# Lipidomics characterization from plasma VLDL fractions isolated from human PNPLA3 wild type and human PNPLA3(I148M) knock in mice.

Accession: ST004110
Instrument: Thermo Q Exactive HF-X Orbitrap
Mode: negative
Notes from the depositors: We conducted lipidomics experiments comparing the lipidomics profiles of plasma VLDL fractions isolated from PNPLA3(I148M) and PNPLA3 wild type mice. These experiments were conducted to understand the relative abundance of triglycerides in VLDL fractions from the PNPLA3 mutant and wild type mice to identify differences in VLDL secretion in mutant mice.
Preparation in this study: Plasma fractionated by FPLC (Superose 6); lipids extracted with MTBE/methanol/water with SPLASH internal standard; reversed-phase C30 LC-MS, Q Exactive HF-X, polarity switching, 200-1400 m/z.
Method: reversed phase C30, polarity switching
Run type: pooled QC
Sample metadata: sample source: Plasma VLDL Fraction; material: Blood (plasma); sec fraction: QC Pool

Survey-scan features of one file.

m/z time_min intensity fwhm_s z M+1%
343.926 22.81 2.1e5 8 - -
300.082 22.81 2.0e5 10 - -
334.998 22.81 1.9e5 9 - -
677.683 22.81 1.9e5 12 1 45
514.894 22.81 1.8e5 5 - -
208.049 22.81 1.6e5 10 - -
435.894 22.81 1.6e5 9 - -
454.435 22.81 1.5e5 18 - -
244.106 22.81 1.5e5 17 - -
341.108 22.81 1.4e5 11 - -
538.961 22.81 1.3e5 11 - -
444.892 22.81 1.3e5 9 - -
707.694 22.81 1.3e5 19 - -
496.483 22.81 1.3e5 17 - -
679.662 22.81 1.2e5 19 - -
651.631 22.81 1.2e5 27 - -
304.127 22.81 1.2e5 14 - -
364.878 22.81 1.1e5 10 - -
371.169 22.81 1.0e5 34 - -
415.925 22.81 9.4e4 5 - -
399.150 22.81 9.0e4 10 - -
393.131 22.81 8.2e4 8 - -
467.948 22.83 2.8e5 8 - -
425.400 22.83 2.7e5 24 - -
314.109 22.83 2.1e5 8 - -
565.557 22.83 2.0e5 9 - -
593.589 22.83 1.9e5 13 - -
292.090 22.83 1.7e5 10 - -
286.027 22.83 1.4e5 11 - -
595.568 22.83 1.3e5 12 - -
361.149 22.83 1.2e5 7 - -
345.104 22.83 1.1e5 7 - -
224.895 22.84 2.0e5 22 - -
523.510 22.84 1.9e5 12 - -
230.098 22.84 1.8e5 12 - -
428.102 22.84 1.7e5 15 - -
258.121 22.84 1.2e5 18 - -
719.730 22.84 9.6e4 4 - -
588.835 22.84 8.0e4 10 - -
710.651 22.86 1.3e5 17 - -
221.154 22.86 8.7e4 6 - -
508.894 22.87 9.9e4 4 - -
255.110 22.87 9.5e4 12 - -
348.870 22.90 9.0e4 11 - -
484.446 22.90 8.2e4 8 - -
500.907 22.91 1.2e5 84 - -
248.730 22.91 1.1e5 16 - -
514.922 22.91 1.0e5 16 - -
542.856 22.91 9.0e4 4 - -
269.140 22.93 6.9e4 5 - -
362.876 22.94 1.2e5 16 - -
690.955 22.96 1.9e5 17 - -
744.598 22.96 1.1e5 8 - -
696.659 22.96 8.8e4 11 - -
625.578 22.96 8.3e4 5 - -
282.087 22.96 6.3e4 7 - -
262.075 22.97 1.9e5 4 - -
224.891 22.97 1.7e5 7 - -
484.955 22.97 1.4e5 58 - -
724.690 22.97 1.1e5 26 - -
257.939 22.97 1.0e5 3 - -
230.041 22.97 9.6e4 6 - -
852.965 23.02 1.6e5 81 - -
236.105 23.02 1.3e5 104 - -
763.605 23.02 1.1e5 13 - -
285.967 23.02 8.8e4 19 - -
384.949 23.03 1.4e5 147 - -
492.856 23.03 1.1e5 18 - -
486.423 23.03 9.5e4 17 - -
229.937 23.03 8.7e4 11 - -
383.353 23.03 7.7e4 6 - -
249.009 23.05 1.9e5 6 - -
262.124 23.05 1.2e5 29 - -
508.893 23.05 8.1e4 4 - -
264.095 23.05 8.0e4 8 - -
333.938 23.05 7.6e4 6 - -
219.098 23.05 7.5e4 9 - -
521.915 23.06 1.3e5 29 - -
500.906 23.06 1.1e5 29 - -
588.836 23.06 8.1e4 10 - -
346.998 23.06 7.8e4 7 - -
688.958 23.07 2.9e5 37 - -
248.827 23.07 1.1e5 10 - -
269.140 23.07 9.4e4 8 - -
454.435 23.07 7.9e4 6 - -
212.988 23.07 7.3e4 6 - -
403.158 23.07 6.2e4 8 - -
854.961 23.10 1.1e5 24 - -
466.945 23.10 8.1e4 15 - -
203.020 23.10 7.5e4 8 - -
572.887 23.12 9.6e4 15 - -
308.916 23.12 8.0e4 10 - -
361.148 23.13 1.0e5 17 - -
779.750 23.13 7.9e4 8 - -
1029.873 23.15 7.6e4 13 - -
494.971 23.15 6.9e4 6 - -
612.564 23.16 2.3e5 87 - -
250.159 23.16 1.2e5 34 - -
511.474 23.16 1.2e5 26 - -
247.796 23.16 1.1e5 28 - -
514.922 23.16 1.0e5 11 - -
440.419 23.16 7.0e4 18 - -
467.948 23.18 9.4e4 23 - -
372.127 23.18 8.4e4 7 - -
710.651 23.18 8.4e4 15 - -
597.546 23.19 1.7e5 12 - -
265.148 23.19 9.1e4 8 - -
807.780 23.19 8.3e4 11 - -
510.498 23.19 7.0e4 8 - -
375.164 23.21 9.8e4 32 - -
586.838 23.21 9.5e4 26 - -
221.154 23.21 8.3e4 10 - -
402.985 23.21 7.4e4 11 - -
365.135 23.21 7.2e4 8 - -
386.130 23.22 1.2e5 93 - -
239.129 23.22 9.6e4 13 - -
304.126 23.22 9.0e4 10 - -
751.718 23.24 1.3e5 36 1 68
544.967 23.24 1.1e5 53 - -
635.634 23.24 7.1e4 9 - -
262.075 23.25 2.7e5 23 - -
257.939 23.25 1.4e5 19 - -
542.486 23.25 1.1e5 31 - -
227.115 23.25 8.6e4 10 - -
333.938 23.25 8.0e4 8 - -
253.089 23.27 1.0e5 16 - -
267.010 23.27 8.8e4 6 - -
294.953 23.27 8.5e4 12 - -
358.087 23.27 8.3e4 12 - -
458.895 23.28 9.4e4 24 - -
255.110 23.28 8.8e4 28 - -
485.162 23.28 8.4e4 10 - -
325.184 23.30 1.8e5 67 - -
344.091 23.30 1.0e5 27 - -
456.898 23.30 8.6e4 15 - -
446.906 23.31 9.0e4 5 - -
250.964 23.32 9.2e4 9 - -
400.109 23.32 8.6e4 9 - -
383.353 23.32 8.5e4 11 - -
621.619 23.32 7.4e4 12 - -
514.455 23.32 7.4e4 9 - -
625.577 23.34 1.1e5 11 - -
300.976 23.36 8.9e4 13 - -
668.627 23.37 1.4e5 82 - -
362.876 23.37 1.0e5 13 - -
428.964 23.39 2.0e5 34 - -
224.896 23.39 1.6e5 15 - -
249.150 23.39 1.1e5 11 - -
269.140 23.39 1.1e5 30 - -
204.970 23.39 8.0e4 8 - -
543.027 23.40 2.7e5 70 - -
257.125 23.40 1.4e5 57 - -
713.621 23.40 1.2e5 23 - -
371.168 23.40 9.2e4 4 - -
514.921 23.40 8.1e4 5 - -
507.876 23.40 8.0e4 9 - -
466.944 23.40 7.8e4 24 - -
620.864 23.41 1.0e5 6 - -
384.084 23.41 9.6e4 18 - -
301.526 23.41 9.4e4 86 - -
264.934 23.41 9.3e4 8 - -
390.870 23.41 7.9e4 8 - -
334.998 23.41 7.8e4 6 - -
243.060 23.43 1.1e5 46 - -
341.108 23.43 7.7e4 10 - -
378.919 23.43 7.6e4 4 - -
219.109 23.43 6.5e4 11 - -
414.125 23.44 1.3e5 91 - -
779.749 23.44 1.2e5 22 - -
248.928 23.44 8.3e4 7 - -
401.925 23.46 9.5e4 8 - -
346.872 23.47 2.2e5 10 - -
348.870 23.47 1.4e5 18 - -
402.985 23.47 9.8e4 14 - -
315.142 23.47 8.9e4 18 - -
248.945 23.49 2.6e5 5 - -
551.541 23.49 1.0e5 7 - -
317.965 23.49 1.0e5 42 - -
208.049 23.49 6.5e4 8 - -
586.838 23.50 1.0e5 25 - -
507.208 23.52 1.8e5 49 - -
468.451 23.52 1.1e5 13 - -
542.856 23.52 8.6e4 14 - -
248.949 23.53 2.6e5 7 - -
572.888 23.55 1.0e5 18 - -
248.827 23.55 9.9e4 12 - -
230.041 23.55 9.8e4 29 - -
748.619 23.55 6.8e4 10 - -
797.603 23.56 2.4e5 122 - -
224.894 23.56 1.6e5 15 - -
557.834 23.56 1.1e5 7 - -
498.785 23.56 9.9e4 8 - -
472.936 23.56 8.7e4 10 - -
454.435 23.56 8.3e4 18 - -
399.150 23.56 6.5e4 12 - -
224.891 23.58 1.7e5 28 - -
510.882 23.58 1.2e5 15 - -
578.869 23.58 9.3e4 20 - -
258.121 23.58 7.8e4 5 - -
282.087 23.58 7.2e4 8 - -
737.581 23.59 9.1e4 11 - -
724.874 23.59 8.9e4 11 - -
246.121 23.59 8.4e4 7 - -
212.987 23.59 7.1e4 9 - -
334.998 23.60 9.2e4 13 - -
439.889 23.60 8.3e4 13 - -
200.919 23.62 1.1e5 26 - -
275.137 23.62 1.0e5 5 - -
570.890 23.62 8.8e4 40 - -
365.135 23.62 8.5e4 12 - -
208.049 23.62 6.2e4 11 - -
793.630 23.63 9.8e4 34 - -
358.087 23.63 9.7e4 10 - -
593.589 23.63 8.3e4 12 - -
253.089 23.65 1.0e5 25 - -
227.115 23.65 9.0e4 8 - -
231.048 23.66 8.7e4 24 - -
429.135 23.66 6.8e4 8 - -
511.474 23.68 1.1e5 20 - -
264.934 23.68 9.4e4 13 - -
514.921 23.68 8.6e4 16 - -
539.505 23.68 8.6e4 19 - -
219.098 23.69 9.4e4 10 - -
250.159 23.69 9.3e4 11 - -
421.943 23.69 7.3e4 11 - -
724.691 23.71 7.4e4 11 - -
500.906 23.72 1.1e5 15 - -
371.169 23.72 8.2e4 6 - -
569.514 23.74 1.5e5 95 - -
471.404 23.74 1.3e5 67 - -
315.143 23.74 1.2e5 6 - -
440.419 23.74 8.2e4 9 - -
567.537 23.74 7.9e4 15 - -
341.159 23.75 9.1e4 21 - -
456.898 23.75 8.3e4 16 - -
498.784 23.77 1.4e5 8 - -
365.135 23.77 8.1e4 26 - -
225.897 23.77 7.9e4 13 - -
713.621 23.78 1.1e5 28 - -
362.876 23.78 1.0e5 39 - -
248.827 23.78 9.0e4 7 - -
529.472 23.78 8.3e4 10 - -
656.950 23.78 7.1e4 9 - -
248.949 23.79 2.7e5 23 - -
536.864 23.79 1.3e5 72 - -
257.126 23.79 9.6e4 7 - -
213.099 23.81 7.1e4 5 - -
249.214 23.82 8.6e4 11 - -
780.751 23.82 6.3e4 10 - -
375.164 23.84 9.7e4 11 - -
313.046 23.85 1.3e5 56 - -
250.964 23.85 8.9e4 16 - -
593.588 23.85 8.1e4 10 - -
331.113 23.85 7.3e4 12 - -
300.132 23.85 7.2e4 12 - -
314.109 23.87 9.0e4 10 - -
303.132 23.87 8.0e4 9 - -
454.436 23.87 6.8e4 4 - -
723.687 23.88 2.0e5 70 - -
798.607 23.88 1.3e5 135 - -
620.865 23.88 9.9e4 11 - -
668.628 23.90 1.5e5 27 - -
472.936 23.90 8.9e4 15 - -
361.148 23.90 7.1e4 8 - -
249.010 23.91 1.5e5 3 - -
793.630 23.91 1.2e5 62 - -
500.906 23.91 1.2e5 38 - -
514.454 23.91 1.1e5 16 - -
255.110 23.91 6.9e4 16 - -
378.918 23.93 1.0e5 31 - -
840.946 23.93 9.5e4 7 - -
248.826 23.93 9.3e4 8 - -
710.649 23.93 8.2e4 7 - -
323.036 23.93 8.0e4 10 - -
724.690 23.93 7.3e4 6 - -
482.466 23.94 9.1e4 12 - -
246.121 23.94 7.5e4 7 - -
348.870 23.95 1.8e5 12 - -
498.784 23.95 1.5e5 3 - -
225.897 23.95 1.2e5 12 - -
231.049 23.95 1.1e5 11 - -
458.894 23.95 1.0e5 30 - -
384.084 23.95 8.8e4 46 - -
399.959 23.95 8.5e4 5 - -
262.075 23.97 2.2e5 12 - -
522.911 23.97 9.0e4 17 - -
294.953 23.97 8.4e4 10 - -
248.730 23.98 1.3e5 45 - -
262.989 23.98 1.1e5 41 - -
358.087 23.98 8.9e4 14 - -
212.988 23.98 6.4e4 10 - -
485.420 24.00 2.2e5 93 1 37
229.937 24.00 9.4e4 27 - -
542.486 24.00 9.0e4 13 - -
514.921 24.00 8.2e4 15 - -
383.353 24.00 8.2e4 13 - -
466.945 24.00 7.8e4 11 - -
508.894 24.00 7.6e4 10 - -
835.811 24.00 7.5e4 6 - -
371.169 24.01 1.1e5 53 - -
315.142 24.03 9.3e4 47 - -
407.145 24.03 6.2e4 11 - -
428.102 24.04 1.1e5 42 - -
247.796 24.04 9.9e4 36 - -
250.159 24.04 9.5e4 11 - -
344.090 24.06 8.9e4 9 - -
483.442 24.07 1.6e5 33 - -
317.966 24.07 1.3e5 17 - -
544.967 24.07 1.2e5 27 - -
221.154 24.07 1.1e5 15 - -
297.153 24.07 7.0e4 6 - -
510.882 24.07 6.8e4 11 - -
748.619 24.07 6.2e4 9 - -
262.075 24.09 2.4e5 4 - -
702.588 24.09 1.0e5 7 - -
249.150 24.09 9.7e4 32 - -
249.023 24.09 9.6e4 18 - -
440.419 24.09 8.8e4 14 - -
719.587 24.10 1.2e5 11 - -
511.474 24.10 1.1e5 18 - -
269.140 24.10 9.5e4 21 - -
224.890 24.12 1.5e5 6 - -
202.918 24.12 8.7e4 9 - -
267.010 24.12 7.7e4 17 - -
276.104 24.13 1.1e5 58 - -
625.577 24.13 1.0e5 23 - -
653.608 24.13 8.8e4 11 - -
248.826 24.13 8.0e4 10 - -
323.036 24.13 7.7e4 7 - -
597.546 24.14 1.4e5 53 - -
257.126 24.14 1.0e5 29 - -
570.891 24.14 8.1e4 7 - -
468.451 24.16 1.0e5 34 - -
387.164 24.16 7.7e4 10 - -
427.156 24.17 9.8e4 40 - -
724.691 24.17 9.5e4 8 - -
219.098 24.17 8.9e4 27 - -
510.881 24.19 1.0e5 4 - -
457.166 24.19 8.0e4 6 - -
752.720 24.19 7.4e4 6 - -
756.945 24.20 1.4e5 31 - -
565.557 24.20 8.9e4 29 - -
341.108 24.20 8.9e4 10 - -
334.998 24.20 6.9e4 7 - -
253.089 24.22 1.1e5 21 - -
574.884 24.22 9.4e4 4 - -
262.075 24.23 2.0e5 14 - -
317.965 24.23 1.0e5 7 - -
713.621 24.23 7.9e4 8 - -
508.893 24.23 7.6e4 6 - -
294.179 24.25 1.4e5 110 - -
346.872 24.25 1.2e5 14 - -
249.214 24.25 8.5e4 10 - -
570.517 24.25 7.8e4 11 - -
219.109 24.25 6.7e4 7 - -
656.948 24.25 6.5e4 9 - -
213.099 24.26 1.3e5 32 - -
551.541 24.28 1.1e5 76 - -
758.942 24.28 8.1e4 11 - -
334.026 24.28 7.5e4 9 - -
375.164 24.29 1.0e5 27 - -
362.876 24.30 9.8e4 22 - -
492.855 24.30 8.2e4 10 - -
399.150 24.30 7.1e4 8 - -
751.718 24.32 1.3e5 58 - -
264.934 24.32 1.0e5 12 - -
294.954 24.32 8.5e4 15 - -
525.471 24.32 7.6e4 5 - -
840.946 24.32 7.6e4 11 - -
230.041 24.33 1.1e5 46 - -
229.108 24.33 8.2e4 11 - -
327.092 24.33 7.9e4 16 - -
230.986 24.35 2.9e5 146 - -
248.949 24.36 2.5e5 17 - -
439.889 24.36 1.1e5 25 - -
456.897 24.36 8.9e4 11 - -
323.036 24.36 8.3e4 12 - -
248.730 24.38 1.3e5 17 - -
378.919 24.38 1.1e5 10 - -
250.159 24.39 1.0e5 62 - -
399.960 24.39 1.0e5 20 - -
485.162 24.39 9.6e4 9 - -
236.106 24.41 1.0e5 11 - -
231.048 24.41 8.3e4 9 - -
390.871 24.42 8.9e4 6 - -
345.983 24.42 7.7e4 9 - -
331.113 24.44 9.6e4 22 - -
713.621 24.44 8.8e4 6 - -
724.690 24.44 8.8e4 17 - -
719.587 24.44 8.1e4 27 - -
484.446 24.44 8.1e4 11 - -
225.897 24.44 7.9e4 17 - -
522.911 24.44 7.4e4 6 - -
334.997 24.45 7.2e4 11 - -
333.939 24.47 1.0e5 10 - -
513.451 24.48 2.3e5 147 - -
541.483 24.48 2.0e5 125 - -
200.919 24.48 1.1e5 49 - -
565.557 24.48 1.0e5 7 - -
358.086 24.48 9.4e4 17 - -
